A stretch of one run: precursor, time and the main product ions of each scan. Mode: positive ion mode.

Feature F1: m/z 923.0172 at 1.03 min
923.017	100
789.994	68
677.976	54
565.967	26
453.956	22
657.973	18
339.935	15
321.939	13
678.987	13
675.981	12
433.945	11
341.933	11
431.937	11
545.953	10

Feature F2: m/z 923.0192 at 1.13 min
923.014	100
789.984	89
677.977	57
565.958	34
321.931	26
545.950	20
566.963	16
453.955	16
319.933	13
790.987	12
655.971	11
657.966	10
678.968	10
339.935	10

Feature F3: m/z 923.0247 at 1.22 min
923.014	100
789.991	83
677.976	68
565.960	32
321.925	23
657.967	22
678.976	17
790.976	17
433.944	15
320.920	14
451.946	14
319.933	14
566.948	13
453.946	12

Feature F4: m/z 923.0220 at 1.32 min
923.012	100
789.983	74
677.970	69
565.955	34
321.931	34
453.947	23
545.952	18
657.956	15
433.941	13
678.973	13
454.931	12
543.956	11
247.929	10
319.930	10

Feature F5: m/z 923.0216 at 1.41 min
789.988	100
677.973	64
923.010	58
565.961	24
321.930	17
453.949	14
545.955	13
790.992	12
433.942	11
657.967	11
678.966	11
655.957	8
543.960	8
359.943	7

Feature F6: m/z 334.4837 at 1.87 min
202.111	100
123.114	47
276.908	38
294.918	35
290.901	24
302.202	22
285.183	19
295.099	19
313.106	19
331.122	19
145.050	19
193.144	18
285.120	17
324.220	17

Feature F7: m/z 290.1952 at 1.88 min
202.108	100
145.049	62
143.095	29
123.113	24
203.116	18
193.141	15
227.140	11
228.127	10
284.189	10
146.055	10
156.102	9
278.928	9
200.062	8
184.162	8

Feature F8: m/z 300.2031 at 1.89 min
216.122	100
193.143	66
202.109	65
159.066	45
123.115	40
145.050	25
246.130	13
217.125	13
284.185	11
228.129	10
245.156	10
165.108	9
272.151	8
242.140	8

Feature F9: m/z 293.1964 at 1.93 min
202.108	100
145.049	62
216.124	51
123.116	27
193.139	21
159.067	21
143.093	20
203.116	14
284.190	13
245.146	11
228.122	9
146.056	8
184.133	8
162.079	7

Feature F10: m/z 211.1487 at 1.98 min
211.145	100
183.150	44
154.075	18
138.127	16
155.154	9
184.962	7
160.050	6
195.113	6
127.078	6
170.964	4
154.962	4
202.032	4
194.956	4

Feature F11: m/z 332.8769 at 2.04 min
202.110	100
216.128	72
143.096	55
159.068	27
123.118	26
145.052	25
324.218	24
250.157	19
245.152	15
203.115	14
294.915	12
227.143	9
284.187	9
176.095	8

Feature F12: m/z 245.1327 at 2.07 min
154.073	100
120.080	59
245.129	25
217.133	20
155.079	14
172.115	12
131.047	11
153.066	10
185.900	8
137.069	7
193.012	7
219.227	7
173.111	6

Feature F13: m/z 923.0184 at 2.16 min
923.015	100
677.982	84
789.992	74
565.965	31
321.927	26
563.972	20
411.933	19
433.946	17
431.949	16
453.952	15
657.973	15
543.959	14
790.986	14
341.936	13

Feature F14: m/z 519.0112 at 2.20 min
516.286	100
516.789	45
517.287	15
400.858	10
284.181	9
440.805	9
468.089	8
199.072	8
459.331	8
387.791	8
461.999	8
299.193	8
351.393	8
482.318	7

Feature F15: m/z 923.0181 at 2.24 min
789.984	100
923.008	91
677.972	49
565.957	48
321.927	32
545.953	15
433.938	13
563.949	12
453.954	12
319.933	11
790.995	11
678.970	10
451.947	10
655.974	10

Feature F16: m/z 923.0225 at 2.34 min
923.013	100
789.989	72
677.971	58
565.958	32
321.930	17
433.939	16
545.954	16
451.955	13
319.929	12
453.948	11
657.969	10
339.933	10
675.975	8
229.922	8

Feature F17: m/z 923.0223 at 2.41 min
789.984	100
923.012	100
677.973	70
565.957	51
321.930	27
790.991	26
453.951	25
433.937	23
678.967	22
543.953	15
454.951	15
545.958	14
431.946	13
657.963	13

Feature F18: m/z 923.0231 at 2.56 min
789.986	100
923.012	96
677.973	64
565.961	58
510.272	33
678.961	29
504.260	27
543.952	23
433.932	21
545.954	19
319.934	18
321.923	17
339.937	14
320.911	14

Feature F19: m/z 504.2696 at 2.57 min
486.248	100
487.253	25
468.242	15
450.237	11
460.262	10
424.224	9
442.259	9
440.245	8
488.278	8
447.737	6
407.247	6
420.199	6
273.125	5
437.118	5

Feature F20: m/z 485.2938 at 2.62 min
410.845	100
392.843	91
428.848	81
202.105	52
350.872	52
446.870	49
314.863	44
399.808	36
368.891	36
297.069	34
398.802	33
418.686	33
470.299	29
413.285	25

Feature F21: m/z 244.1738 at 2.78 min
244.171	100
159.066	25
160.069	4
211.918	4
185.904	4
242.150	2
172.076	2

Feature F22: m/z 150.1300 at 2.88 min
150.130	100
135.105	71
134.094	8
136.109	5

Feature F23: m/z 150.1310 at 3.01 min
150.128	100
135.104	64
134.099	16
136.110	6
120.086	4

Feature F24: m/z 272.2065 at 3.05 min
272.203	100
270.188	10
159.069	8
172.076	4
185.085	2
160.075	1
184.080	1
186.089	1
173.082	1

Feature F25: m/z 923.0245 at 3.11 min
789.984	100
677.973	65
321.931	28
678.975	18
657.960	17
453.952	13
299.919	13
433.944	12
565.963	12
808.005	12
431.940	11
545.937	10
339.929	9
563.959	9

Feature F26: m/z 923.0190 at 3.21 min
923.007	100
789.987	94
677.979	63
433.940	32
565.959	31
321.929	22
454.942	18
545.960	17
790.993	14
678.968	13
319.934	13
250.906	12
341.936	11
431.957	11

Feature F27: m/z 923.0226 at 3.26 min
789.993	100
677.983	96
565.965	45
321.929	41
545.951	38
453.947	32
433.945	23
451.962	21
341.937	20
790.990	18
474.941	15
678.987	15
337.950	15
431.952	15

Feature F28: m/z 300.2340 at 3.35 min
300.236	100
159.069	9
298.223	8
172.082	4
277.081	2
185.093	2

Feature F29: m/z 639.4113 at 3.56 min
639.407	100
371.161	5
554.293	4

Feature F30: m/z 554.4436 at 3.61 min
340.320	100
283.263	52
341.327	36
551.353	33
554.439	20
284.267	14
367.338	10
552.365	9
300.293	7
366.333	6
401.173	6
342.345	6
301.290	4
298.177	3

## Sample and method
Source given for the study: Multiple
Acquired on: micrOTOF-Q II
Preparation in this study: Ethyl acetate extracts of isolate cultures; LC-MS on micrOTOF-Q II.
Extract: ethyl acetate
Treatment: root exudate added
Medium: high phosphate medium with root exudate
Strain: isolate 201
Keywords: Soil, Roots, Root Exudate, Phosphate
Repository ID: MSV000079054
